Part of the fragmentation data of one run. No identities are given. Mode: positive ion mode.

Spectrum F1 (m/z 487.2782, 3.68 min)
63.049 26
105.070 22
126.034 22
142.067 51
150.091 41
164.107 31
171.122 23
172.108 24
183.094 100
185.105 36
229.151 24
239.120 42
241.128 32
243.141 28
254.136 22
282.144 25
285.182 20
325.162 21
329.176 20
337.185 21
347.061 22
353.202 22
360.219 22
366.189 21
368.204 44
380.131 20
429.157 21
432.171 21
441.274 22
448.204 21
448.739 22
450.270 26
457.290 30
468.333 25
484.286 36
485.275 32

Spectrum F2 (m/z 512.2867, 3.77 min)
107.084 40
121.099 38
139.116 41
161.097 45
166.083 36
182.099 36
204.169 35
262.129 38
270.204 37
281.064 37
288.087 40
293.114 48
300.179 52
301.138 40
309.181 61
336.177 37
366.257 41
366.665 52
366.707 48
370.689 36
377.130 40
398.197 45
411.120 41
421.122 41
432.958 37
433.018 43
434.276 36
441.284 55
450.269 52
453.800 38
462.297 40
471.301 45
485.183 42
509.220 100
510.220 71
510.262 66

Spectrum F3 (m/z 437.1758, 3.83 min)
190.998 52
205.833 53
212.064 58
219.745 58
227.897 58
228.062 54
229.130 51
231.096 47
242.131 48
249.038 53
280.090 48
282.905 53
283.910 53
292.093 51
292.229 54
310.920 57
315.139 54
350.171 53
353.198 61
357.205 60
360.684 58
364.865 54
366.135 58
375.220 80
378.151 52
391.660 50
397.185 50
398.039 49
399.696 49
404.289 53
405.141 49
428.728 67
434.322 74
435.135 66
435.239 100
435.336 50

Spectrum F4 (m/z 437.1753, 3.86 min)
98.057 43
132.086 47
160.053 45
169.043 53
180.147 51
192.130 43
198.090 50
223.139 46
226.952 49
235.931 46
244.182 43
267.126 53
273.189 52
282.112 51
296.864 51
314.200 45
321.787 54
337.222 43
353.063 50
357.201 49
358.216 44
359.160 77
359.668 50
360.227 48
365.272 53
372.219 46
376.215 53
386.076 46
391.211 54
398.285 46
410.319 49
427.229 47
429.190 45
435.118 47
435.225 100
435.324 50

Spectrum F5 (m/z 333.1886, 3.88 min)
117.068 35
121.105 38
133.064 33
141.045 33
149.094 40
176.990 36
177.144 33
191.102 32
211.117 39
211.158 36
211.919 32
213.100 32
222.112 39
227.074 33
239.182 36
252.148 37
254.997 40
256.123 33
258.287 40
274.186 37
275.123 33
275.200 85
276.141 42
276.928 38
294.213 39
297.142 35
311.033 33
312.660 35
314.101 35
315.188 83
316.797 34
317.196 37
331.074 45
331.105 33
331.186 100
331.215 58

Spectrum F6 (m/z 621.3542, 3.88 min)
135.111 54
150.055 59
160.108 69
162.089 53
163.079 58
168.069 50
295.107 87
306.020 73
360.207 58
391.187 53
394.101 83
401.652 58
405.253 60
408.855 53
418.113 58
429.235 50
437.193 92
446.482 65
458.104 51
461.240 54
468.190 50
473.268 50
493.110 53
494.308 55
499.143 59
502.269 68
510.118 53
563.245 53
563.670 51
564.700 59
565.268 58
573.154 53
574.165 56
578.321 53
587.783 65
619.289 100

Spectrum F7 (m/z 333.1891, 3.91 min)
109.139 31
127.077 35
135.115 27
146.105 35
147.122 33
164.109 28
165.128 30
175.956 28
179.968 31
191.033 28
195.134 28
215.141 28
223.097 37
225.057 36
237.087 62
240.180 29
251.112 34
254.085 29
254.119 54
254.968 26
255.178 30
257.190 34
257.978 100
275.202 52
296.127 38
299.193 28
303.189 31
304.122 29
313.043 33
313.984 29
315.159 31
316.192 33
317.210 43
318.106 30
318.248 30
331.220 30

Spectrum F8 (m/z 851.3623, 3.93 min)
374.230 4
437.191 100
438.194 31
439.192 12
468.742 4
498.681 5
734.417 5

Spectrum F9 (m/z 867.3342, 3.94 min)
164.104 6
239.093 6
245.113 6
264.160 5
267.131 6
288.928 5
374.226 7
380.197 5
396.123 9
413.212 6
436.032 5
437.206 15
437.283 5
438.190 5
439.191 6
450.233 6
453.167 100
454.174 38
455.173 14
458.207 5
520.840 5
565.334 6
602.293 6
633.290 6
680.411 5
685.335 5
727.682 5
733.021 5
742.437 5
744.423 6
763.315 5
773.944 7
775.556 5
815.189 7
840.774 5
855.925 6

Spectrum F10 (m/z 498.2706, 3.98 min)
125.100 46
175.084 76
226.958 48
236.136 48
258.188 56
259.103 52
261.157 50
270.073 61
297.070 43
311.205 48
315.167 52
316.207 49
323.131 47
326.200 43
338.239 62
346.239 43
361.932 49
362.927 47
372.185 44
375.239 46
378.210 51
399.951 48
436.181 44
437.196 44
446.008 46
453.236 46
454.305 54
456.287 72
464.345 47
468.280 60
472.250 49
473.282 47
474.293 100
484.271 51
491.229 45
495.306 57

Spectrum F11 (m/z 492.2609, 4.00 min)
92.979 16
121.105 16
141.090 15
150.088 25
155.107 19
176.072 17
181.126 18
188.069 20
220.936 16
227.741 17
242.103 15
250.148 20
269.109 16
277.141 19
309.032 19
332.225 41
333.231 21
334.229 16
360.218 100
361.220 39
374.235 30
376.794 19
381.390 16
396.428 21
399.891 17
406.203 16
409.195 17
433.235 17
459.477 16
468.776 18
474.277 25
475.307 16
485.705 20
485.746 20
489.300 79
490.303 22

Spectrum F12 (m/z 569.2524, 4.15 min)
115.089 48
129.985 63
134.056 48
181.126 59
237.149 44
254.137 51
272.972 44
278.241 52
295.101 51
311.219 46
335.229 52
351.168 45
358.276 46
360.336 46
405.191 49
428.205 47
436.212 62
438.191 49
468.238 47
488.841 59
491.214 48
492.277 100
499.218 50
501.431 60
509.217 83
509.256 96
510.256 55
524.466 51
532.752 59
538.261 62
541.283 66
554.227 61
566.281 58
567.237 50
567.274 63
567.331 48

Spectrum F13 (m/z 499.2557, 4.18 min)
105.069 18
136.068 9
165.110 12
181.126 11
186.090 22
195.099 29
197.105 11
226.954 19
241.128 10
271.147 14
274.118 10
305.175 14
313.170 11
314.161 10
325.126 11
335.189 9
347.058 10
368.180 15
375.224 10
383.831 10
386.194 100
387.195 47
388.194 18
395.284 9
397.257 10
399.255 10
426.272 10
430.650 10
439.167 10
454.264 12
454.725 11
455.179 16
461.728 11
472.276 10
486.798 10
496.279 11

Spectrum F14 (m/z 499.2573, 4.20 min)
153.054 6
163.110 7
186.088 21
188.093 9
195.098 13
218.055 6
221.128 6
225.049 6
226.955 10
230.938 6
271.071 7
282.139 9
299.844 6
333.116 7
356.166 7
359.185 6
368.184 33
369.185 14
370.198 8
382.152 8
385.165 6
386.192 100
387.199 47
400.133 6
412.197 8
415.651 6
427.248 8
429.767 6
430.225 6
438.287 11
440.777 7
462.249 7
466.276 9
470.264 7
472.280 14
473.131 6

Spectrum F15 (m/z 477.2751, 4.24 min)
113.986 4
135.086 4
147.061 4
149.083 15
159.015 7
159.075 5
162.094 5
164.107 100
165.109 20
190.087 11
191.089 4
221.143 4
318.207 54
319.143 4
319.209 12
346.200 78
347.206 22
348.206 9
360.217 8
367.179 4
398.126 4

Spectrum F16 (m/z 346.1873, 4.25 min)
95.088 7
135.077 6
136.977 8
146.093 6
149.084 9
154.176 5
163.073 5
164.107 100
165.111 9
174.077 7
182.161 7
190.086 7
191.138 7
235.173 5
239.090 6
246.014 6
259.244 7
267.024 7
267.173 5
267.935 7
277.210 6
284.155 5
284.178 7
286.122 6
297.904 6
306.044 6
307.111 7
318.206 65
319.208 11
320.210 12
325.672 8
326.984 7
327.139 8
327.196 6
327.234 7
344.319 7

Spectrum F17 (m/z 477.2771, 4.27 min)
90.931 6
103.053 5
117.059 5
121.061 5
132.083 10
133.101 5
149.083 14
156.107 5
162.102 5
164.107 95
165.110 8
190.090 12
191.089 5
200.010 6
208.138 6
211.111 6
214.051 9
232.134 5
245.936 5
255.162 6
282.122 7
307.135 5
318.206 45
319.210 13
323.195 5
328.198 6
346.201 100
347.206 43
371.896 7
374.230 5
396.048 6
401.297 6
407.162 5
441.359 7
443.535 6
463.286 5

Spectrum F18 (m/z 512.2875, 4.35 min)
157.069 26
179.133 24
186.088 24
208.106 24
211.132 25
223.131 40
238.134 30
243.213 26
252.189 24
294.151 25
299.131 24
315.202 27
344.195 100
345.196 28
354.200 34
356.161 66
378.233 38
381.160 28
390.684 30
391.692 26
400.211 32
401.202 25
402.183 26
413.289 29
414.249 25
417.288 26
419.201 30
440.197 26
449.743 25
458.488 26
467.261 26
481.787 26
503.474 25
510.242 28
510.314 28
510.356 27

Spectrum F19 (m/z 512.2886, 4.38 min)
208.106 40
289.145 32
330.179 67
344.196 100
376.224 55
384.217 32
400.212 43
419.196 31
447.968 34
467.285 88

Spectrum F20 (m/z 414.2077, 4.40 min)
149.079 15
164.108 17
179.098 16
186.094 25
187.099 13
198.115 16
221.116 16
221.969 12
223.131 100
224.138 17
226.143 21
229.034 16
234.777 14
263.132 20
280.950 21
282.143 17
299.207 14
300.082 16
318.266 12
331.190 13
332.262 12
352.278 13
374.164 14
384.099 15
402.130 14
411.309 13
412.137 11

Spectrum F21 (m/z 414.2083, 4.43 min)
133.064 8
158.045 4
164.108 9
166.998 4
180.013 4
186.089 66
187.090 7
189.017 5
190.047 5
196.148 5
223.131 100
224.136 16
233.094 6
238.893 6
241.142 7
249.079 4
256.199 5
259.978 5
281.138 6
283.076 5
289.121 6
295.128 5
337.043 5
337.145 5
337.182 5
358.103 5
363.141 4
364.655 4
365.659 6
381.685 4
392.752 5
397.288 5
400.189 4
411.205 10
411.304 5
412.320 4

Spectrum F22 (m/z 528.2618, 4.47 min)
119.088 7
165.110 8
189.086 8
196.064 8
223.139 8
279.172 7
290.130 8
295.162 8
298.110 8
344.194 12
354.171 7
365.146 8
387.171 7
395.193 7
399.175 7
407.857 11
414.058 7
414.239 7
419.449 7
425.228 9
425.737 8
426.239 8
430.683 7
432.759 8
436.204 7
461.809 10
462.754 10
472.688 8
477.029 8
478.186 8
482.242 16
489.744 8
499.423 9
525.368 8
526.326 100
526.537 8

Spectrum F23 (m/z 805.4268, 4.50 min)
186.087 8
223.131 13
414.226 100
415.230 23
416.231 4

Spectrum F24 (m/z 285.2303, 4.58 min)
116.073 28
121.067 100
121.101 24
122.066 51
145.054 25
155.055 36
158.055 24
161.057 31
166.019 25
166.122 27
168.038 28
173.057 24
182.086 28
187.041 30
196.103 49
196.170 24
203.027 27
205.048 24
208.098 27
215.027 25
226.087 42
228.068 25
233.124 24
239.105 24
245.945 32
258.140 25
262.113 26
265.139 44
265.300 25
266.137 25
269.165 31
273.719 26
273.759 41
274.149 53
275.144 72
283.155 67

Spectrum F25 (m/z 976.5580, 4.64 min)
142.089 5
150.091 5
163.109 6
164.106 58
165.112 7
204.077 5
299.172 6
308.193 6
328.057 6
332.215 6
346.235 30
347.236 11
360.219 15
373.971 5
374.231 100
374.329 6
375.234 44
414.224 6
467.281 5
473.297 17
474.308 15
487.240 5
487.280 5
487.337 5
490.179 5
490.325 24
491.333 10
512.309 79
513.308 41
514.335 8
514.382 5
551.297 5
599.214 5
693.302 5
794.422 6
973.440 6

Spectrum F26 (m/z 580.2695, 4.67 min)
105.075 6
111.116 7
121.063 6
123.117 7
164.112 7
167.095 8
207.171 6
216.079 7
230.938 8
245.224 6
247.110 7
263.229 10
301.203 7
330.182 6
345.202 6
347.157 8
350.129 6
355.298 7
367.656 8
374.228 6
375.177 8
379.192 7
462.334 9
474.311 7
488.211 7
491.144 6
512.310 100
513.317 42
513.430 8
514.308 10
529.292 7
530.223 7
534.296 11
536.271 6
536.695 6
578.261 10

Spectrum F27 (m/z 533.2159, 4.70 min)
133.053 37
136.930 31
137.133 38
149.077 32
166.090 64
194.967 35
210.186 42
232.104 38
263.129 41
275.146 33
303.092 40
313.117 32
362.247 38
380.193 33
425.174 38
430.265 33
441.136 39
444.331 34
457.239 48
474.207 42
475.204 34
478.203 31
487.851 39
494.144 32
501.179 32
506.734 34
509.129 34
509.704 37
518.620 34
518.752 47
519.273 45
521.675 33
529.206 36
530.294 100
530.373 55
531.297 71

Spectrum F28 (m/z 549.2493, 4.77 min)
95.086 58
102.857 62
114.056 61
123.117 52
164.102 61
164.125 100
165.085 63
166.081 55
189.166 57
193.003 51
201.136 55
235.137 52
236.088 74
256.846 67
262.136 54
301.174 62
314.054 57
337.668 56
360.136 54
385.174 52
388.221 75
390.256 54
397.237 57
413.674 71
416.209 83
417.333 54
418.229 95
420.211 56
434.694 61
469.206 86
488.230 63
489.189 58
513.269 54
519.718 71
523.759 64
547.423 61

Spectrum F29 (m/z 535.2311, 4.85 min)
99.078 38
105.069 34
134.062 40
135.043 47
194.054 37
207.157 37
208.103 51
221.098 41
236.090 63
237.133 48
239.235 42
258.101 41
264.192 36
275.043 46
301.106 34
345.143 35
347.186 35
358.174 38
398.022 38
425.839 37
431.141 34
438.153 38
442.236 36
449.713 39
457.439 37
468.836 43
494.020 36
499.272 58
499.301 63
500.294 36
505.284 35
511.250 37
511.750 36
527.733 38
533.239 100
533.307 38

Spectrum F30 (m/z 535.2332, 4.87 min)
135.049 45
151.010 35
153.055 50
163.078 38
166.085 100
167.089 72
182.150 37
188.072 37
188.924 35
193.000 35
193.122 38
210.187 46
236.091 69
263.142 38
286.195 41
289.115 43
297.200 40
301.114 50
324.129 37
356.918 45
369.158 43
376.247 63
377.254 64
388.216 43
410.982 39
437.196 39
455.828 47
459.174 47
465.237 41
469.419 45
480.727 37
489.211 37
500.275 44
501.311 45
513.716 37
533.230 79

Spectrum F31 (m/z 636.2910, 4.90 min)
149.009 23
166.096 28
195.112 32
264.974 28
277.946 24
281.221 24
282.984 24
285.240 24
286.144 24
292.107 25
313.275 35
331.146 27
398.241 24
416.427 26
432.846 24
463.907 25
474.227 31
501.263 24
502.274 30
514.235 28
515.594 24
547.266 52
548.259 39
561.276 30
577.280 23
579.290 82
580.297 32
588.483 23
595.247 100
596.241 45
596.753 30
597.268 28
598.261 24
606.282 32
606.349 27
613.255 34

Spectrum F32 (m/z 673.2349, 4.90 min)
115.049 29
123.080 31
130.006 26
163.056 26
239.244 32
255.124 27
273.182 24
282.981 25
301.954 24
310.942 27
331.208 27
339.961 29
349.200 32
376.960 26
447.139 27
481.277 27
483.093 31
498.801 24
503.353 25
504.256 29
513.080 25
515.322 100
524.753 24
537.789 25
546.231 34
552.832 31
556.464 33
561.268 24
595.233 65
602.258 52
610.354 24
650.838 24
652.708 29
653.227 25
669.280 26
671.315 26

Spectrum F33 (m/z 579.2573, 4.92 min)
115.033 5
127.043 6
130.883 5
146.968 5
164.112 5
171.018 5
187.044 5
220.102 7
226.952 6
249.004 5
273.100 6
305.157 7
317.166 5
335.244 5
341.056 18
344.156 5
353.269 100
353.313 5
354.269 19
366.901 5
386.764 5
397.292 5
401.209 5
411.220 6
437.200 5
452.200 6
510.167 6
511.066 5
512.304 12
514.335 6
540.732 5
561.375 5
562.262 7
573.492 5
575.325 5
577.262 17

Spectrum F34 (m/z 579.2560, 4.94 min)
115.036 8
151.037 8
157.053 8
166.088 8
177.114 7
206.078 7
211.140 7
222.958 7
226.951 8
230.992 7
249.002 18
256.814 8
271.065 7
314.280 11
322.236 7
338.041 8
341.051 40
353.100 7
353.267 100
354.268 15
396.281 7
414.157 7
421.159 7
432.229 7
435.325 8
456.767 8
457.155 7
490.061 9
532.228 7
540.048 8
542.251 7
547.257 8
561.274 7
563.220 7
563.280 11
577.263 16

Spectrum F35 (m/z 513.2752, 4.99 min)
164.106 15
165.110 9
176.062 8
186.096 12
204.058 10
208.109 8
211.131 8
218.088 8
223.131 11
224.136 8
254.120 8
322.132 9
340.944 10
355.201 9
368.889 8
382.198 18
390.219 9
400.085 9
400.209 100
401.213 34
402.217 8
409.063 10
412.257 15
414.226 9
415.227 10
423.715 8
436.072 11
457.048 8
469.120 10
473.176 8
474.229 8
486.542 10
508.778 10
510.285 15
511.336 8
511.565 8

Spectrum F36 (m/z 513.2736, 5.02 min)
133.103 8
163.147 7
164.106 19
165.112 10
186.089 32
187.092 6
189.014 6
209.114 16
223.130 21
224.127 8
227.119 6
249.120 7
269.107 13
303.085 7
330.180 7
334.169 6
348.166 7
370.140 9
382.199 44
383.199 13
384.217 10
400.210 100
400.288 6
401.217 24
402.098 7
402.215 21
407.825 8
412.224 9
412.294 6
413.246 6
414.233 8
415.235 6
423.019 8
427.908 7
432.059 8
511.330 9

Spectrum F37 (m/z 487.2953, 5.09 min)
123.084 4
133.057 5
135.004 4
149.084 6
164.063 6
164.106 59
185.008 4
251.125 4
252.786 5
272.965 5
316.982 6
332.224 8
346.237 28
347.244 7
356.651 4
360.211 7
365.157 4
372.215 4
374.232 100
375.236 12
377.223 4
383.156 4
387.194 5
429.210 6
442.196 7
462.301 5
465.215 4
467.678 5
473.300 8
482.915 4

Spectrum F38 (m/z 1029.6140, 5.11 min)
526.327 100
527.328 49
528.328 10

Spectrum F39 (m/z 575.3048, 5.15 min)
54.921 20
135.043 17
138.091 29
142.033 15
153.059 17
166.083 18
169.061 15
201.076 18
212.981 16
224.065 17
231.002 20
231.047 16
240.242 16
240.998 16
246.115 19
248.935 19
249.011 20
265.135 19
269.103 20
286.097 17
305.065 15
331.283 48
335.222 16
341.195 16
353.267 100
393.276 16
396.246 20
434.201 17
435.123 22
442.212 17
463.311 15
467.252 17
474.230 16
505.199 15
515.305 27
516.328 17

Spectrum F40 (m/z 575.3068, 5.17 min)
117.072 40
123.049 30
137.038 27
142.959 36
153.053 28
154.088 51
155.104 26
186.957 32
187.006 30
195.179 28
212.984 44
219.123 34
231.000 35
232.071 31
248.093 60
264.128 45
276.191 28
301.113 30
331.285 43
342.148 28
350.346 30
353.266 100
374.236 28
399.152 37
406.259 40
418.110 29
435.120 40
471.180 33
479.501 28
515.312 41
521.267 33
528.256 28
529.272 28
555.737 33
560.316 28
571.360 27

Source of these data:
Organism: Cyanobacteria
MS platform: maXis
Preparation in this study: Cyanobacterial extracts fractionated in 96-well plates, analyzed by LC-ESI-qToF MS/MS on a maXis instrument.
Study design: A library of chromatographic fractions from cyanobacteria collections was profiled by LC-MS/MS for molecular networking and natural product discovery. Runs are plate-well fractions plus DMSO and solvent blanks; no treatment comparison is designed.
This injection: method: LC-ESI-qToF MS/MS, maXis
Data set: Cyanobacteria
